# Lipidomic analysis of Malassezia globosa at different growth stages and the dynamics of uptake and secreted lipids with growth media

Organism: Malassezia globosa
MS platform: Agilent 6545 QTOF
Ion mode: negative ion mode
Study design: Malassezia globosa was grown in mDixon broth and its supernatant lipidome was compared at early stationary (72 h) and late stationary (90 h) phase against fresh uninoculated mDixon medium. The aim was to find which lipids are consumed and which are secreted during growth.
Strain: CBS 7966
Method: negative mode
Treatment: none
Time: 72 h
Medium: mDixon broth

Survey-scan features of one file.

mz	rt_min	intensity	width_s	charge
146.965	0.11	1.1e3	7	-
205.013	0.14	1.6e3	3	-
160.008	0.17	9.5e2	3	-
132.879	0.17	9.2e2	13	-
255.235	0.17	9.8e2	2	-
149.005	0.18	8.5e2	10	-
264.967	0.19	8.5e2	8	-
138.860	0.25	1.2e3	8	-
104.998	0.27	1.0e3	1	-
171.832	0.28	1.8e3	5	-
178.017	0.29	8.7e2	5	-
207.009	0.33	9.0e2	5	-
161.004	0.38	9.2e2	6	-
339.329	0.44	8.3e2	3	-
204.017	0.45	1.3e3	13	-
106.041	0.46	8.4e2	7	-
195.811	0.47	9.2e2	6	-
176.020	0.50	1.4e3	6	-
114.936	0.52	1.6e3	1	-
134.877	0.53	9.4e2	22	-
109.041	0.53	1.7e3	7	-
160.008	0.53	8.8e2	11	-
132.880	0.53	8.7e2	3	-
197.808	0.54	8.6e2	11	-
216.934	0.57	8.3e2	3	-
161.005	0.58	1.2e3	3	-
805.984	0.61	8.3e2	7	-
220.027	0.62	1.2e3	2	-
127.897	0.62	9.3e2	7	-
178.017	0.62	9.6e2	4	-
105.017	0.64	8.4e2	5	-
520.910	0.66	9.2e2	4	-
346.870	0.66	8.6e2	2	-
134.036	0.66	1.0e3	5	-
145.051	0.66	8.7e2	2	-
216.935	0.67	1.7e3	5	-
218.931	0.67	1.6e3	4	-
115.920	0.68	1.0e3	4	-
178.815	0.68	9.6e2	5	-
497.336	0.70	1.3e3	4	-
